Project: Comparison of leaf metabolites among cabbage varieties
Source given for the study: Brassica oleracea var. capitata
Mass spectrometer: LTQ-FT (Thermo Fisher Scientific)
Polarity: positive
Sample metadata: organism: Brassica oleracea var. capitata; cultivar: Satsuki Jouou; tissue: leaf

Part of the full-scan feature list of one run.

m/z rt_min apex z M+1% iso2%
954.558 44.49 4.8e4 - - -
671.464 44.49 2.7e4 - - -
718.546 44.49 1.7e4 - - -
345.282 44.49 1.4e4 - - -
654.509 44.52 2.1e4 - - -
738.507 44.52 1.8e4 - - -
1279.207 44.52 1.6e4 - - -
776.524 44.52 1.4e4 - - -
618.517 44.52 1.2e4 - - -
1125.603 44.52 9.7e3 - - -
776.500 44.52 9.7e3 - - -
469.347 44.52 9.3e3 - - -
613.458 44.55 3.3e4 - - -
1118.648 44.55 2.4e4 - - -
954.668 44.55 1.4e4 - - -
266.232 44.59 3.1e4 - - -
955.560 44.59 2.4e4 - - -
377.046 44.59 1.4e4 - - -
596.475 44.59 1.4e4 - - -
613.472 44.62 2.4e4 - - -
709.447 44.62 1.3e4 - - -
833.472 44.62 1.3e4 - - -
573.486 44.62 1.2e4 - - -
540.622 44.62 1.1e4 - - -
724.457 44.62 9.8e3 - - -
708.483 44.62 8.4e3 - - -
811.876 44.62 5.8e3 - - -
775.496 44.65 2.0e4 - - -
960.573 44.65 1.8e4 - - -
1101.623 44.65 1.5e4 - - -
379.045 44.65 9.9e3 - - -
775.556 44.65 6.9e3 - - -
775.520 44.68 2.2e4 - - -
654.509 44.68 2.2e4 - - -
810.939 44.68 1.3e4 - - -
592.502 44.68 1.0e4 - - -
1139.569 44.68 8.9e3 - - -
1101.765 44.68 8.3e3 - - -
613.494 44.71 3.1e4 - - -
308.000 44.71 2.5e4 - - -
954.645 44.71 2.4e4 - - -
707.433 44.71 1.9e4 - - -
223.614 44.71 9.6e3 - - -
540.593 44.75 1.1e4 - - -
955.673 44.75 8.5e3 - - -
655.512 44.78 9.2e3 - - -
938.535 44.81 7.8e3 - - -
1101.632 44.84 1.4e4 - - -
957.625 44.87 1.4e4 - - -
235.187 44.87 5.8e3 - - -
382.029 44.90 2.8e4 - - -
1495.730 44.90 1.6e4 - - -
694.452 44.90 1.3e4 - - -
1118.791 44.90 9.4e3 - - -
956.562 44.90 7.5e3 - - -
1315.734 44.93 1.2e4 - - -
758.560 44.96 2.7e4 - - -
672.467 44.96 9.3e3 - - -
1120.664 44.96 5.9e3 - - -
959.649 44.99 1.6e4 - - -
812.418 44.99 1.3e4 - - -
496.257 44.99 1.1e4 - - -
954.511 44.99 7.0e3 - - -
266.232 45.02 2.9e4 - - -
253.086 45.02 1.5e4 - - -
975.543 45.02 1.0e4 - - -
1095.572 45.05 1.2e4 - - -
1101.768 45.05 1.2e4 - - -
836.537 45.05 8.6e3 - - -
833.518 45.08 4.0e4 - - -
617.514 45.08 3.3e4 - - -
1279.709 45.08 1.2e4 - - -
235.165 45.08 1.0e4 - - -
848.537 45.08 9.1e3 - - -
266.232 45.11 3.5e4 - - -
309.997 45.11 2.4e4 - - -
757.543 45.11 1.8e4 - - -
376.021 45.11 1.3e4 - - -
631.397 45.11 1.3e4 - - -
378.018 45.11 1.2e4 - - -
757.577 45.11 1.1e4 - - -
198.185 45.11 1.0e4 - - -
306.735 45.11 8.0e3 - - -
327.271 45.14 2.2e4 - - -
311.994 45.14 1.1e4 - - -
718.574 45.14 1.1e4 - - -
745.501 45.14 8.5e3 - - -
856.505 45.14 8.1e3 - - -
1123.795 45.14 7.1e3 - - -
851.547 45.17 1.2e4 - - -
833.500 45.17 1.1e4 - - -
1140.570 45.17 8.3e3 - - -
834.522 45.20 2.3e4 - - -
539.625 45.20 1.4e4 - - -
716.535 45.20 1.4e4 - - -
810.455 45.20 1.0e4 - - -
724.456 45.20 8.9e3 - - -
1102.770 45.20 7.8e3 - - -
938.570 45.20 6.6e3 - - -
697.480 45.23 1.7e4 - - -
707.481 45.23 1.4e4 - - -
541.281 45.26 3.1e4 - - -
1104.706 45.26 1.4e4 - - -
378.048 45.26 7.8e3 - - -
266.232 45.29 3.3e4 - - -
308.000 45.29 2.8e4 - - -
629.193 45.29 1.3e4 - - -
235.185 45.29 1.2e4 - - -
811.401 45.32 2.3e4 - - -
758.497 45.32 1.4e4 - - -
716.584 45.32 1.0e4 - - -
726.391 45.32 8.7e3 - - -
717.571 45.35 4.9e4 - - -
958.646 45.35 2.3e4 - - -
345.282 45.35 1.3e4 - - -
1118.792 45.35 1.1e4 - - -
1105.667 45.35 1.1e4 - - -
810.938 45.35 1.0e4 - - -
726.299 45.35 8.8e3 - - -
540.929 45.35 8.2e3 - - -
249.206 45.38 1.8e4 - - -
376.022 45.38 1.5e4 - - -
497.111 45.38 7.9e3 - - -
519.138 45.38 7.6e3 - - -
378.018 45.42 1.3e4 - - -
824.544 45.42 1.3e4 - - -
847.534 45.42 1.1e4 - - -
756.589 45.42 1.0e4 - - -
707.449 45.45 1.2e4 - - -
784.586 45.45 1.1e4 - - -
540.592 45.45 7.5e3 - - -
380.037 45.48 2.3e4 - - -
811.439 45.48 7.8e3 - - -
463.130 45.51 2.5e4 - - -
757.519 45.51 1.4e4 - - -
1102.620 45.51 1.1e4 - - -
1123.716 45.54 3.0e4 - - -
266.232 45.54 2.8e4 - - -
609.238 45.54 1.2e4 - - -
1123.534 45.54 9.2e3 1 61 -
665.494 45.58 2.5e4 - - -
551.853 45.58 2.2e4 - - -
738.508 45.58 1.6e4 - - -
311.995 45.58 1.3e4 - - -
779.566 45.58 1.2e4 - - -
596.474 45.58 1.2e4 - - -
391.284 45.58 8.5e3 - - -
1132.739 45.61 3.9e4 - - -
756.516 45.61 2.9e4 - - -
249.206 45.61 1.5e4 - - -
1125.615 45.61 1.2e4 - - -
1019.751 45.61 1.1e4 - - -
1140.583 45.61 1.0e4 - - -
545.944 45.61 9.9e3 - - -
381.029 45.61 8.8e3 - - -
725.475 45.64 1.2e4 - - -
379.044 45.64 1.1e4 - - -
717.536 45.64 1.0e4 - - -
708.436 45.64 7.9e3 - - -
309.997 45.67 2.3e4 - - -
1317.749 45.70 1.0e4 - - -
1139.695 45.70 1.0e4 - - -
376.052 45.70 9.2e3 - - -
710.472 45.70 6.9e3 - - -
756.539 45.73 2.4e4 - - -
345.282 45.73 1.9e4 - - -
727.345 45.73 7.5e3 - - -
551.351 45.76 2.9e4 - - -
1493.668 45.76 1.3e4 - - -
724.455 45.76 7.1e3 - - -
327.271 45.79 2.6e4 - - -
540.594 45.79 1.2e4 - - -
377.048 45.79 1.1e4 - - -
537.148 45.83 1.4e4 - - -
223.617 45.83 1.1e4 - - -
1102.773 45.83 8.2e3 - - -
376.021 45.86 1.2e4 - - -
308.000 45.89 3.2e4 - - -
235.165 45.89 1.2e4 - - -
378.018 45.89 8.8e3 - - -
640.287 45.92 6.5e3 - - -
1101.617 45.95 1.6e4 - - -
784.586 45.95 1.3e4 - - -
382.029 45.98 2.9e4 - - -
480.157 46.02 1.8e4 - - -
1101.767 46.02 1.2e4 - - -
718.547 46.02 9.1e3 - - -
1106.674 46.02 7.7e3 - - -
1124.537 46.02 7.0e3 - - -
381.028 46.02 6.9e3 - - -
756.485 46.02 5.3e3 - - -
1123.716 46.05 3.1e4 - - -
519.138 46.05 7.0e3 - - -
338.341 46.05 6.7e3 - - -
378.048 46.08 9.4e3 - - -
1316.741 46.08 9.0e3 - - -
810.955 46.08 7.3e3 - - -
1133.743 46.11 3.0e4 1 40 -
376.021 46.11 1.7e4 - - -
715.455 46.11 1.5e4 - - -
